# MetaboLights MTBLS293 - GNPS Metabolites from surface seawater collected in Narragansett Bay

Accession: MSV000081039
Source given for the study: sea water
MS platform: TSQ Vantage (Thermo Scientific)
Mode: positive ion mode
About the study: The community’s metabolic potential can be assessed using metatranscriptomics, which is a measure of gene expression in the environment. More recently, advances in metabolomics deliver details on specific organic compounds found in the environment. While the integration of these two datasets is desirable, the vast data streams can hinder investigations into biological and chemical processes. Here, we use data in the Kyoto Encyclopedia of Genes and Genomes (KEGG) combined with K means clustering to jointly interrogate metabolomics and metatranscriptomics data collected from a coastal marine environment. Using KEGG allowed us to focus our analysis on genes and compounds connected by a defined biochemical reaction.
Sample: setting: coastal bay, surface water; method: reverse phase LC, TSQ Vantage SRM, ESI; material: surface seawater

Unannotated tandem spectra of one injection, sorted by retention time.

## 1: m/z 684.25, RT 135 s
324.77 : 43
487.82 : 41
527.84 : 59
572.63 : 100
586.33 : 9
594.83 : 5
647.83 : 49
650.12 : 23
667.50 : 24

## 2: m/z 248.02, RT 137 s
84.99 : 3
85.96 : 9
117.01 : 2
132.79 : 11
134.23 : 2
139.22 : 4
146.08 : 3
161.16 : 2
166.08 : 2
174.32 : 3
188.05 : 5
189.16 : 6
201.41 : 7
202.10 : 5
203.22 : 10
207.04 : 38
212.17 : 10
215.22 : 3
229.14 : 8
229.94 : 41
230.74 : 100
248.28 : 7

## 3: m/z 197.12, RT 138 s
94.99 : 2
107.00 : 2
109.02 : 4
133.11 : 4
134.99 : 55
136.95 : 3
140.94 : 4
150.87 : 4
154.82 : 7
155.95 : 5
160.95 : 19
162.10 : 4
169.02 : 3
170.16 : 2
179.04 : 100
179.96 : 3

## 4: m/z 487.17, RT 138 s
162.92 : 3
325.06 : 25
388.29 : 11
389.07 : 13
400.71 : 28
469.25 : 100

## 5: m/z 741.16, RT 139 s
423.20 : 11
453.10 : 2
482.62 : 6
542.96 : 26
543.48 : 7
585.17 : 56
614.98 : 4
625.42 : 4
643.84 : 3
705.06 : 100

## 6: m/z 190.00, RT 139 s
63.94 : 14
70.88 : 3
77.07 : 6
85.03 : 3
90.95 : 3
100.04 : 10
100.98 : 5
126.98 : 5
129.88 : 8
133.01 : 19
134.09 : 19
143.57 : 7
144.12 : 12
144.88 : 3
146.00 : 11
146.94 : 3
148.13 : 10
148.88 : 100
154.20 : 4
155.00 : 11
156.44 : 3
158.12 : 4
160.11 : 3
161.94 : 13
163.03 : 5
166.71 : 7
169.02 : 11
171.91 : 50
172.62 : 50
173.14 : 47
174.11 : 4
190.16 : 5

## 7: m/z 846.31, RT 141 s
324.38 : 11
325.06 : 53
326.04 : 4
466.16 : 8
486.76 : 47
489.65 : 9
504.85 : 6
535.25 : 8
586.20 : 4
601.37 : 6
648.82 : 72
649.45 : 16
666.73 : 15
677.37 : 2
717.81 : 3
718.37 : 7
746.57 : 12
768.03 : 4
771.41 : 5
793.37 : 8
799.70 : 5
810.65 : 32
826.54 : 4
828.51 : 100
829.11 : 9
846.27 : 18

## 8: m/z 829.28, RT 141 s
414.77 : 68
485.94 : 8
519.26 : 15
548.29 : 52
649.04 : 10
665.24 : 23
668.86 : 8
689.58 : 9
774.53 : 6
810.08 : 2
810.84 : 100

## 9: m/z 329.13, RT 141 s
145.94 : 2
157.97 : 2
177.98 : 5
182.06 : 5
184.04 : 3
197.01 : 5
222.98 : 2
225.05 : 4
226.12 : 7
228.05 : 4
233.06 : 15
239.05 : 8
241.05 : 4
251.14 : 2
252.07 : 11
253.16 : 4
254.16 : 3
260.95 : 23
265.07 : 4
268.06 : 2
269.11 : 7
270.08 : 27
275.21 : 4
279.11 : 3
281.08 : 3
283.05 : 100
293.12 : 4
296.07 : 31
297.15 : 5
311.15 : 16
314.04 : 73
320.43 : 2
329.18 : 31

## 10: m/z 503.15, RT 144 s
230.16 : 4
318.25 : 2
333.13 : 100
334.15 : 3
415.22 : 17
431.19 : 9
459.16 : 36

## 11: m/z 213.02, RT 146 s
67.06 : 9
71.15 : 6
80.84 : 4
88.04 : 51
95.05 : 14
107.04 : 7
109.11 : 7
113.29 : 3
113.99 : 4
116.19 : 5
121.15 : 6
126.02 : 5
126.95 : 4
130.99 : 12
135.07 : 6
148.90 : 4
149.95 : 9
152.99 : 13
163.03 : 33
166.16 : 13
166.80 : 100
168.12 : 4
170.12 : 20
170.91 : 25
171.80 : 48
172.98 : 4
175.05 : 13
177.09 : 26
177.87 : 9
181.01 : 17
194.12 : 23
195.16 : 72
195.88 : 16
197.98 : 6
201.32 : 7
213.06 : 30

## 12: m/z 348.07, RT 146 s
119.02 : 2
135.92 : 100
152.06 : 13
215.00 : 6
260.27 : 2
268.21 : 4
306.85 : 4
329.27 : 6
330.04 : 15

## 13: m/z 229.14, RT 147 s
128.95 : 20
140.91 : 4
146.92 : 29
150.95 : 2
155.12 : 3
169.11 : 2
180.88 : 2
183.01 : 5
186.09 : 3
188.05 : 3
193.16 : 6
211.06 : 100
212.24 : 2
229.18 : 6

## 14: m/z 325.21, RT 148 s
212.98 : 11
227.03 : 3
268.15 : 20
269.13 : 100
271.09 : 2
288.91 : 2
307.01 : 7
325.12 : 4

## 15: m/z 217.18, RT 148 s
71.88 : 83
72.93 : 21
80.59 : 4
83.04 : 4
90.05 : 5
97.04 : 3
98.90 : 6
110.94 : 22
118.16 : 9
126.97 : 55
129.08 : 4
132.03 : 4
139.27 : 6
142.31 : 11
144.88 : 17
147.15 : 7
154.97 : 34
157.06 : 11
159.09 : 6
161.02 : 8
165.15 : 4
168.08 : 5
169.14 : 11
170.96 : 46
172.99 : 45
175.02 : 13
175.89 : 53
184.99 : 4
188.81 : 6
191.06 : 3
192.90 : 5
193.96 : 6
198.93 : 100
199.98 : 11
207.62 : 7
217.08 : 17

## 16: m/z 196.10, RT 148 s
80.95 : 11
83.79 : 4
94.98 : 13
96.01 : 4
98.90 : 4
105.03 : 8
112.02 : 5
116.90 : 3
122.06 : 6
123.15 : 5
133.06 : 7
135.11 : 19
135.97 : 12
137.25 : 8
138.04 : 4
139.14 : 3
142.10 : 3
149.03 : 7
149.83 : 21
153.05 : 3
154.06 : 11
154.88 : 100
160.07 : 4
160.99 : 73
163.22 : 5
166.91 : 4
167.95 : 8
169.13 : 4
172.98 : 4
175.01 : 5
176.71 : 4
178.03 : 91
179.11 : 51
184.34 : 3
187.67 : 4
196.07 : 59

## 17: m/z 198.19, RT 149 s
68.99 : 6
69.92 : 5
74.04 : 2
81.00 : 2
82.97 : 6
83.99 : 5
86.04 : 3
92.90 : 3
94.90 : 2
96.03 : 3
96.98 : 3
97.96 : 4
107.00 : 4
107.96 : 4
110.99 : 9
112.07 : 3
113.93 : 3
115.09 : 3
121.99 : 6
129.14 : 5
157.90 : 100
163.05 : 7
164.14 : 2
180.99 : 21
181.95 : 4

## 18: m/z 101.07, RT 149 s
54.70 : 3
58.84 : 36
59.94 : 100
73.04 : 13
74.00 : 29
80.38 : 3
82.91 : 61
83.97 : 17
91.43 : 4

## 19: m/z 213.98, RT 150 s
78.93 : 3
80.96 : 4
88.01 : 10
94.96 : 2
97.14 : 2
108.97 : 4
109.99 : 3
113.97 : 5
119.78 : 3
128.78 : 6
131.03 : 6
132.03 : 3
134.87 : 3
140.93 : 4
142.87 : 4
146.03 : 2
153.80 : 5
156.22 : 4
157.93 : 74
162.90 : 7
167.01 : 4
167.91 : 10
169.17 : 3
170.05 : 4
171.10 : 4
172.97 : 100
177.03 : 3
178.10 : 20
178.99 : 4
185.08 : 12
185.82 : 4
193.93 : 3
195.12 : 23
196.11 : 51
197.02 : 13
214.24 : 10

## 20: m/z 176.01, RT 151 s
75.09 : 3
77.11 : 2
88.89 : 8
115.88 : 3
118.16 : 4
119.98 : 5
125.05 : 6
128.08 : 6
129.88 : 25
134.18 : 7
134.81 : 19
141.04 : 5
145.90 : 5
147.87 : 5
155.00 : 6
157.12 : 2
158.01 : 100
158.91 : 30
167.03 : 12
176.19 : 18

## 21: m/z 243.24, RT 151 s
145.17 : 3
162.99 : 5
197.02 : 12
198.11 : 100
201.21 : 2
201.96 : 6
206.94 : 6
210.85 : 2
224.98 : 16

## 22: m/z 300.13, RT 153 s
217.30 : 4
222.68 : 3
224.57 : 4
229.07 : 5
229.69 : 3
238.10 : 6
238.73 : 9
241.55 : 5
246.17 : 7
248.49 : 13
249.27 : 6
253.14 : 11
254.09 : 5
254.70 : 5
256.23 : 73
261.09 : 37
261.68 : 7
263.07 : 7
266.09 : 16
267.96 : 8
268.54 : 4
269.14 : 5
269.96 : 5
270.65 : 49
271.27 : 12
274.56 : 10
277.14 : 17
278.12 : 100
278.84 : 20
282.27 : 7
283.50 : 20
284.25 : 7
285.13 : 22
285.72 : 11
291.38 : 10
292.62 : 16

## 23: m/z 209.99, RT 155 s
95.03 : 3
103.95 : 3
109.06 : 6
123.12 : 2
125.12 : 2
128.31 : 5
130.05 : 15
153.13 : 7
154.23 : 31
156.99 : 6
162.95 : 6
163.88 : 23
166.22 : 13
167.00 : 12
167.94 : 13
168.93 : 100
171.84 : 4
173.67 : 40
175.09 : 5
181.21 : 2
182.03 : 3
182.93 : 8
188.51 : 5
191.20 : 25
192.12 : 65
193.04 : 57
194.17 : 22
195.32 : 5
198.31 : 10
200.81 : 22
210.14 : 48

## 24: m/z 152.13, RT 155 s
69.91 : 3
88.91 : 10
90.00 : 8
92.87 : 7
94.41 : 5
96.05 : 14
105.08 : 5
107.04 : 14
107.92 : 35
108.84 : 5
109.94 : 19
110.98 : 40
111.92 : 3
123.12 : 2
124.02 : 50
124.86 : 34
125.45 : 15
130.45 : 3
131.00 : 24
131.61 : 21
133.92 : 100
135.06 : 38
139.90 : 4
140.40 : 7
143.04 : 2
151.92 : 73

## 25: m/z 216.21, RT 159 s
83.65 : 3
115.93 : 3
116.87 : 2
130.07 : 2
133.10 : 4
133.93 : 10
142.36 : 2
144.20 : 4
159.90 : 6
169.81 : 14
171.08 : 19
174.00 : 3
174.84 : 100
184.17 : 3
187.95 : 4
198.07 : 40
199.06 : 56
202.05 : 4
206.99 : 5
208.23 : 5
215.96 : 17

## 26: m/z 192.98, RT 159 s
117.01 : 6
119.05 : 11
133.08 : 2
137.12 : 6
148.13 : 2
151.78 : 100
169.76 : 4
174.04 : 6
174.90 : 15
175.88 : 4

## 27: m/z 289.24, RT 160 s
111.30 : 4
115.95 : 7
121.95 : 6
128.25 : 3
140.73 : 6
144.04 : 10
145.07 : 52
149.12 : 10
155.79 : 4
172.21 : 5
173.06 : 18
174.09 : 13
184.25 : 2
185.12 : 15
195.09 : 12
213.09 : 38
214.18 : 66
216.82 : 38
225.19 : 5
227.24 : 9
239.25 : 30
243.11 : 47
244.33 : 14
245.95 : 7
247.97 : 72
248.67 : 14
251.22 : 4
252.45 : 12
253.41 : 12
254.20 : 7
261.13 : 7
271.19 : 100
271.98 : 27
280.77 : 37
283.41 : 24
284.90 : 12

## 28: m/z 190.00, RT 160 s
63.30 : 4
70.90 : 7
81.04 : 21
82.20 : 8
84.84 : 5
87.90 : 13
106.95 : 6
108.11 : 3
117.04 : 5
117.88 : 14
119.10 : 8
122.03 : 6
130.11 : 10
133.76 : 24
134.29 : 6
137.00 : 7
144.00 : 5
145.07 : 12
146.07 : 25
146.98 : 10
148.06 : 13
148.95 : 100
154.10 : 18
155.10 : 6
157.95 : 6
160.04 : 4
161.29 : 9
162.15 : 20
167.05 : 8
171.12 : 21
171.99 : 73
173.04 : 78
190.02 : 15

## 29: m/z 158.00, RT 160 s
101.94 : 13
106.90 : 28
116.87 : 100
139.90 : 4
140.96 : 2
158.01 : 38

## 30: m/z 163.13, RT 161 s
73.02 : 23
82.90 : 4
88.93 : 11
91.05 : 33
104.93 : 4
107.02 : 39
108.00 : 6
117.06 : 4
117.98 : 2
119.97 : 6
120.85 : 100
121.86 : 65
127.13 : 3
135.08 : 11
136.07 : 4
138.09 : 2
138.93 : 6
139.92 : 4
144.98 : 34
146.11 : 3
147.45 : 4
163.17 : 38

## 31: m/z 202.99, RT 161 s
86.79 : 3
99.06 : 5
104.95 : 3
113.96 : 5
116.12 : 8
116.86 : 3
118.96 : 3
119.99 : 14
120.92 : 4
128.02 : 6
129.72 : 3
131.05 : 8
132.19 : 6
143.10 : 10
145.03 : 20
147.15 : 14
150.18 : 21
155.94 : 4
156.95 : 61
158.17 : 5
159.05 : 12
160.10 : 9
161.16 : 19
162.00 : 19
164.88 : 3
166.84 : 5
171.17 : 3
172.95 : 10
174.13 : 2
175.08 : 19
176.04 : 6
182.49 : 11
183.99 : 19
184.98 : 100
186.07 : 13
202.94 : 9

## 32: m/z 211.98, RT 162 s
85.39 : 6
93.90 : 7
95.91 : 6
104.99 : 4
109.99 : 8
119.06 : 6
120.24 : 7
123.04 : 9
129.13 : 4
135.10 : 7
137.05 : 5
141.08 : 4
149.95 : 8
152.16 : 10
152.97 : 7
155.10 : 14
156.05 : 11
163.11 : 10
165.41 : 8
166.27 : 13
167.20 : 7
170.10 : 31
170.75 : 100
173.76 : 24
175.62 : 7
176.18 : 8
177.30 : 7
180.11 : 6
183.04 : 4
184.00 : 17
185.25 : 4
193.02 : 14
194.09 : 57
194.89 : 58
203.14 : 8
212.13 : 76

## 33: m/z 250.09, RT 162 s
73.95 : 4
102.12 : 3
102.86 : 11
119.96 : 100
130.01 : 26
157.14 : 2
158.06 : 24
160.09 : 3
163.12 : 4
175.94 : 5
191.16 : 3
194.05 : 3
197.02 : 3
204.11 : 3
206.32 : 3
206.97 : 2
208.86 : 25
211.48 : 3
213.85 : 6
215.06 : 8
221.19 : 5
226.83 : 6
231.99 : 39
232.68 : 10
250.10 : 11

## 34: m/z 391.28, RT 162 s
113.88 : 10
132.00 : 12
149.05 : 74
149.90 : 100
151.14 : 36
166.90 : 11
167.78 : 55
168.88 : 8
179.17 : 23
180.14 : 8
228.21 : 34
229.19 : 9
242.80 : 7
246.16 : 51
256.74 : 16
261.69 : 28
279.03 : 9
279.94 : 46
280.59 : 43
281.30 : 50
285.00 : 11
287.28 : 19
303.93 : 15
334.26 : 15
340.07 : 12
349.11 : 15
350.81 : 16
351.99 : 30
357.20 : 69
363.96 : 9
370.17 : 3
375.18 : 52
376.16 : 35
384.33 : 72

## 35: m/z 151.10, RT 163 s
62.86 : 3
88.93 : 100
106.98 : 12
109.95 : 5
129.99 : 2
132.96 : 60

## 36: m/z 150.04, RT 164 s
88.00 : 5
105.83 : 12
108.84 : 3
129.36 : 100
131.90 : 49
133.10 : 11
138.28 : 29
150.03 : 12

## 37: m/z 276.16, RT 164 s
84.08 : 3
85.02 : 10
87.07 : 12
103.05 : 4
134.83 : 3
153.00 : 2
165.95 : 7
172.94 : 9
175.98 : 32
187.03 : 7
200.22 : 21
214.20 : 15
220.26 : 14
228.05 : 6
230.12 : 10
231.25 : 2
234.21 : 12
235.00 : 87
240.09 : 13
240.87 : 9
244.05 : 6
245.96 : 12
248.00 : 2
249.24 : 19
257.99 : 100
258.55 : 47

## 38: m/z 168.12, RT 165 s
108.94 : 2
110.94 : 9
127.01 : 2
127.96 : 3
132.80 : 10
151.00 : 16
152.01 : 100

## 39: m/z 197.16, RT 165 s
80.91 : 2
107.12 : 4
108.91 : 2
123.32 : 4
126.91 : 7
133.09 : 3
135.09 : 40
137.24 : 3
141.25 : 6
151.03 : 11
151.95 : 6
152.90 : 3
154.05 : 3
154.97 : 10
155.86 : 13
160.65 : 5
161.17 : 17
161.89 : 4
169.08 : 3
170.18 : 2
176.24 : 2
179.02 : 100
180.08 : 8

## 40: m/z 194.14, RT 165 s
57.97 : 6
114.01 : 3
116.82 : 2
134.90 : 19
135.97 : 2
137.98 : 3
148.09 : 3
151.03 : 38
151.90 : 5
152.84 : 100
159.02 : 3
165.99 : 13
166.99 : 3
170.79 : 13
176.00 : 22
177.04 : 41
194.05 : 19
